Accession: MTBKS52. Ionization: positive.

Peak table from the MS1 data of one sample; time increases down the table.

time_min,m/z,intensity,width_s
10.61,497.306,4.9e1,4
10.61,617.255,3.0e1,9
10.61,677.357,2.3e1,4
10.62,540.291,4.5e1,12
10.62,186.957,4.3e1,16
10.62,452.241,4.1e1,4
10.63,659.353,3.8e1,3
10.63,705.807,2.4e1,7
10.63,115.960,2.1e1,6
10.64,492.261,6.3e1,7
10.64,262.221,2.1e1,4
10.65,704.316,2.0e1,5
10.66,732.270,3.2e1,5
10.67,577.262,2.5e1,2
10.68,335.249,8.8e1,5
10.68,115.970,2.2e1,5
10.69,498.281,2.7e1,4
10.70,732.282,3.2e1,4
10.71,367.137,6.3e1,3
10.71,497.300,4.5e1,5
10.71,366.132,2.1e1,5
10.72,733.274,3.0e1,4
10.72,368.141,3.0e1,4
10.73,358.151,1.9e1,5
10.73,355.271,1.9e1,5
10.78,186.961,3.9e1,5
10.78,139.984,3.7e1,41
10.79,521.265,2.5e1,3
10.80,477.268,7.0e1,3
10.80,140.991,1.8e1,9
10.81,540.302,3.2e1,5
10.81,595.285,3.1e1,5
10.83,128.949,4.0e1,13
10.84,241.879,1.7e1,7
10.85,141.955,5.5e1,9
10.85,115.963,2.8e1,13
10.87,110.016,3.5e1,32
10.87,182.967,1.9e1,6
10.88,494.321,1.8e1,4
10.89,128.952,3.6e1,15
10.89,348.135,1.8e1,3
10.91,520.252,5.2e1,6
10.92,139.985,3.5e1,8
10.93,186.954,4.8e1,10
10.96,577.265,3.7e1,7
10.97,141.957,6.0e1,11
10.98,520.259,4.8e1,4
10.99,139.988,3.9e1,3
11.00,154.982,1.9e1,3
11.01,278.216,8.9e1,14
11.04,317.202,2.4e1,7
11.05,113.963,5.0e1,44
11.05,143.958,2.4e1,7
11.07,140.991,1.9e1,9
11.08,110.014,3.1e1,5
11.10,559.165,2.8e1,6
11.10,528.225,2.3e1,5
11.10,334.243,8.7e1,8
11.11,139.987,3.8e1,8
11.11,130.967,2.6e1,6
11.12,291.187,2.3e1,5
11.12,113.010,2.0e1,14
11.13,186.950,3.3e1,6
11.13,111.517,2.8e1,31
11.14,500.270,2.6e1,4
11.15,158.959,7.1e1,56
11.15,115.963,2.9e1,13
11.15,469.221,2.8e1,3
11.15,506.245,2.7e1,7
11.15,494.305,2.5e1,5
11.17,577.251,4.9e1,8
11.17,488.240,2.4e1,7
11.18,542.309,7.6e1,5
11.18,141.955,4.7e1,15
11.18,291.192,2.2e1,6
11.19,184.979,2.8e1,2
11.20,143.959,2.4e1,9
11.21,128.951,3.7e1,5
11.21,558.156,3.5e1,9
11.25,334.237,8.1e1,11
11.25,542.315,6.5e1,7
11.25,111.519,2.6e1,8
11.26,335.248,4.3e1,4
11.27,538.298,6.5e1,7
11.27,539.294,2.5e1,5
11.27,480.292,2.2e1,3
11.30,186.957,4.0e1,9
11.30,632.182,3.4e1,6
11.31,497.295,5.6e1,8
11.31,115.964,2.1e1,3
11.32,546.337,3.1e1,5
11.32,128.947,3.1e1,10
11.33,469.226,3.6e1,10
11.33,569.213,1.9e1,4
11.35,601.251,5.1e1,13
11.35,497.303,4.4e1,10
11.35,139.988,3.5e1,3
11.35,596.298,2.7e1,14
11.35,263.230,1.8e1,6
11.36,633.192,5.1e1,12
11.37,581.285,2.5e1,4
11.37,143.955,2.2e1,7
11.37,544.262,1.8e1,5
11.37,523.279,7.8e1,9
11.37,460.266,2.5e1,4
11.37,637.185,2.4e1,3
11.38,452.235,4.6e1,6
11.40,337.263,4.0e1,3
11.40,336.255,2.5e1,2
11.40,602.252,1.8e1,5
11.42,139.982,4.2e1,13
11.42,184.985,2.9e1,4
11.42,140.997,1.9e1,5
11.42,275.197,3.4e1,10
11.43,143.959,3.0e1,6
11.43,140.991,1.8e1,3
11.44,488.235,6.3e1,13
11.44,580.280,6.0e1,7
11.44,460.273,3.4e1,4
11.44,701.355,3.3e1,16
11.45,470.232,3.9e1,3
11.45,110.016,3.6e1,19
11.45,130.965,2.7e1,20
11.45,315.200,2.4e1,4
11.45,288.622,1.8e1,5
11.46,601.258,6.1e1,10
11.46,452.230,5.2e1,11
11.46,497.303,5.0e1,14
11.46,500.266,4.8e1,17
11.46,460.267,3.4e1,4
11.46,412.202,3.1e1,8
11.46,558.167,2.6e1,7
11.46,115.964,2.0e1,6
11.47,505.243,4.9e1,3
11.47,128.951,2.8e1,4
11.47,636.187,2.5e1,6
11.47,1026.533,1.7e1,8
11.48,561.264,5.1e1,10
11.48,337.272,3.9e1,6
11.48,619.243,2.7e1,3
11.48,982.527,2.5e1,11
11.48,507.259,5.8e1,5
11.48,558.155,3.1e1,10
11.48,637.193,2.5e1,9
11.48,113.015,1.8e1,6
11.49,601.250,5.5e1,5
11.49,602.240,1.9e1,4
11.50,569.217,2.5e1,5
11.50,243.207,2.3e1,4
11.51,489.248,4.0e1,7
11.51,452.239,3.8e1,4
11.51,288.629,1.9e1,3
11.52,635.195,4.8e1,5
11.52,259.202,3.5e1,4
11.52,1056.605,3.2e1,11
11.53,460.278,3.3e1,3
11.53,982.535,2.4e1,5
11.53,111.520,2.2e1,3
11.53,560.377,2.0e1,4
11.53,532.342,7.1e1,7
11.53,546.353,4.7e1,11
11.54,1051.590,5.4e1,5
11.54,507.261,5.2e1,5
11.55,568.221,3.2e1,11
11.55,182.960,2.4e1,6
11.56,561.157,2.7e1,5
11.57,354.262,7.8e1,6
11.57,1051.609,3.8e1,3
11.58,354.268,8.1e1,15
11.58,992.591,2.8e1,5
11.58,431.174,2.4e1,5
11.59,511.240,3.6e1,9
11.59,528.237,3.0e1,4
11.59,569.231,2.7e1,9
11.59,553.273,2.0e1,4
11.59,243.205,2.0e1,3
11.61,488.243,7.1e1,6
11.61,287.622,2.6e1,6
11.62,139.986,3.9e1,10
11.62,571.224,2.3e1,10
11.63,452.235,4.2e1,5
11.63,1051.598,3.8e1,4
11.63,635.186,3.5e1,7
11.63,412.202,2.4e1,4
11.63,431.191,2.3e1,6
11.64,336.253,5.2e1,8
11.64,505.244,5.5e1,8
11.64,507.268,5.3e1,5
11.64,489.244,4.7e1,5
11.64,259.201,3.1e1,6
11.64,110.014,3.0e1,7
11.64,130.964,2.6e1,7
11.64,229.043,2.3e1,7
11.64,560.366,1.9e1,6
11.65,309.202,2.3e1,5
11.66,529.245,5.8e1,7
11.67,337.266,8.7e1,6
11.67,597.291,4.8e1,7
11.67,470.229,4.3e1,5
11.68,539.288,4.1e1,6
11.68,528.232,3.6e1,4
11.68,184.981,3.1e1,9
11.69,261.216,6.8e1,7
11.70,286.122,2.0e1,6
11.70,112.516,1.9e1,25
11.72,515.308,2.1e1,13
11.73,633.197,2.4e1,5
11.73,338.267,2.3e1,9
11.75,597.296,6.1e1,4
11.75,128.953,2.7e1,5
11.75,601.254,3.1e1,8
11.75,140.991,2.4e1,9
11.76,619.275,3.8e1,11
11.76,636.187,1.8e1,3
11.76,117.958,1.7e1,5
11.77,580.286,3.5e1,5
11.77,632.181,2.0e1,5
11.78,635.199,3.5e1,9
11.79,139.985,5.1e1,17
11.79,454.283,2.6e1,9
11.80,141.959,5.6e1,6
11.80,523.274,5.2e1,10
11.80,633.182,2.2e1,4
11.81,110.016,3.5e1,28
11.81,141.954,4.5e1,5
11.81,113.012,1.9e1,4
11.83,143.956,4.1e1,16
11.83,101.071,2.5e1,3
11.86,337.269,9.1e1,9
11.86,598.297,2.4e1,7
11.86,165.983,1.8e1,12
11.87,489.140,1.8e1,6
11.88,496.327,8.9e1,12
11.88,336.253,2.7e1,5
11.89,489.253,6.0e1,8
11.90,507.255,3.3e1,10
11.90,140.997,2.6e1,4
11.90,415.217,2.4e1,5
11.90,503.359,2.2e1,4
11.91,128.948,3.3e1,8
11.92,184.980,4.6e1,7
11.92,471.231,3.0e1,4
11.92,433.231,8.2e1,7
11.92,141.957,4.6e1,3
11.93,455.206,4.8e1,5
11.93,113.963,4.7e1,48
11.93,577.386,4.1e1,6
11.93,261.223,3.5e1,7
11.95,528.402,8.5e1,11
11.95,111.518,3.8e1,23
11.95,186.961,3.5e1,5
11.95,616.453,1.9e1,7
11.96,496.335,8.9e1,2
11.96,533.350,6.2e1,8
11.96,455.212,5.6e1,4
11.96,140.991,2.6e1,5
11.97,529.244,4.1e1,14
11.97,143.960,4.1e1,9
11.98,467.342,3.5e1,5
11.98,113.014,2.3e1,13
11.99,433.224,8.8e1,10
11.99,441.353,4.3e1,13
11.99,141.955,4.1e1,4
11.99,415.201,2.7e1,5
12.00,139.986,5.0e1,14
12.00,403.288,2.4e1,10
12.01,471.229,3.7e1,5
12.01,460.319,1.8e1,4
12.02,503.347,3.2e1,8
12.02,165.983,1.8e1,9
12.03,380.314,7.8e1,5
12.03,291.246,7.2e1,13
12.03,446.314,6.6e1,4
12.03,115.962,3.7e1,19
12.03,112.514,2.1e1,10
12.03,352.300,3.6e1,11
12.04,416.296,3.3e1,6
12.04,186.950,2.6e1,4
12.05,616.439,2.0e1,4
12.06,158.958,5.5e1,9
12.06,141.958,3.9e1,2
12.06,572.425,3.7e1,8
12.07,459.318,6.7e1,14
12.07,542.415,2.3e1,2
12.07,434.238,2.3e1,3
12.07,529.405,2.2e1,6
12.07,511.376,1.9e1,3
12.08,424.340,4.6e1,3
12.08,261.217,3.3e1,6
12.08,577.386,3.0e1,6
12.09,533.353,6.5e1,3
12.09,490.326,4.5e1,4
12.09,455.202,4.4e1,6
12.10,269.202,4.5e1,4
12.10,184.982,4.5e1,10
12.10,397.331,2.6e1,5
12.11,446.305,5.9e1,8
12.11,349.287,5.9e1,14
12.11,424.348,4.1e1,5
12.12,467.350,3.8e1,6
12.12,337.277,2.1e1,4
12.12,101.068,1.9e1,8
12.13,314.236,4.1e1,3
12.13,143.956,3.5e1,11
12.13,397.322,2.9e1,7
12.14,410.339,7.7e1,13
12.14,322.294,2.9e1,5
12.14,277.176,5.8e1,3
12.14,416.305,3.3e1,5
12.15,140.992,2.5e1,9
12.15,130.961,1.8e1,15
12.16,597.290,2.6e1,8
12.16,519.309,2.4e1,6
12.17,154.971,3.1e1,3
12.17,223.981,2.2e1,9
12.18,128.952,2.2e1,4
12.18,580.287,1.9e1,2
12.19,143.961,3.5e1,5
12.19,115.967,2.7e1,2
12.19,145.952,2.3e1,4
12.20,327.247,7.2e1,12
12.21,327.241,7.8e1,8
12.21,361.230,4.4e1,5
12.21,223.987,1.9e1,7
12.22,137.959,2.0e1,4
12.22,262.140,1.9e1,6
12.23,143.956,4.3e1,5
12.23,130.963,1.7e1,12
12.24,523.343,7.6e1,6
12.24,277.182,6.1e1,7
12.24,537.324,2.2e1,8
12.24,110.018,3.3e1,5
12.24,283.223,2.8e1,8
12.24,476.269,1.7e1,5
12.25,579.279,6.9e1,19
12.25,115.962,2.6e1,3
12.25,128.953,2.5e1,5
12.26,518.312,6.1e1,14
12.26,580.272,2.3e1,6
12.26,223.982,2.3e1,4
12.27,158.958,5.2e1,4
12.29,532.378,1.8e1,4
12.30,361.225,5.7e1,8
12.30,115.965,3.3e1,8
12.31,349.288,2.8e1,7
12.32,113.011,1.9e1,7
12.33,283.219,2.0e1,11
12.34,110.015,3.6e1,16
12.34,261.218,2.0e1,3
12.35,158.961,5.7e1,24
12.35,619.274,2.2e1,5
12.35,165.986,1.8e1,8
12.36,597.295,2.4e1,4
12.36,241.885,1.9e1,4
12.36,223.986,1.9e1,8
12.37,371.277,5.6e1,5
12.37,455.214,3.0e1,7
12.37,113.014,2.6e1,3
12.38,143.958,4.8e1,11
12.39,141.955,4.5e1,6
12.39,112.517,2.3e1,4
12.43,223.981,1.9e1,2
12.44,415.301,2.3e1,4
12.45,241.881,2.1e1,12
12.46,480.298,4.3e1,12
12.46,154.968,3.0e1,4
12.48,140.994,3.0e1,6
12.49,182.966,5.1e1,10
12.50,110.016,3.5e1,38
12.51,561.386,3.1e1,6
12.52,141.983,2.6e1,8
12.56,101.070,2.1e1,9
12.57,143.961,4.1e1,4
12.57,243.884,2.6e1,6
12.57,301.138,4.3e1,10
12.57,100.010,2.3e1,10
12.57,223.989,2.0e1,6
12.57,130.962,1.9e1,7
12.58,149.022,2.8e1,6
12.59,556.419,2.8e1,4
12.60,141.956,4.6e1,10
12.62,145.951,2.3e1,8
12.63,111.518,4.8e1,24
12.63,158.958,5.0e1,9
12.63,430.312,1.9e1,5
12.65,184.985,4.6e1,8
12.66,125.967,1.8e1,7
12.67,474.342,3.0e1,6
12.68,128.950,1.9e1,10
12.69,468.382,4.3e1,12
12.70,223.984,2.3e1,7
12.71,111.520,3.6e1,2
12.73,101.068,1.8e1,8
12.74,115.963,3.4e1,29
12.74,186.968,3.3e1,3
12.74,451.355,2.8e1,13
12.76,140.993,3.0e1,4
12.77,113.013,2.8e1,27
12.77,363.298,1.8e1,3
12.78,137.961,1.9e1,2
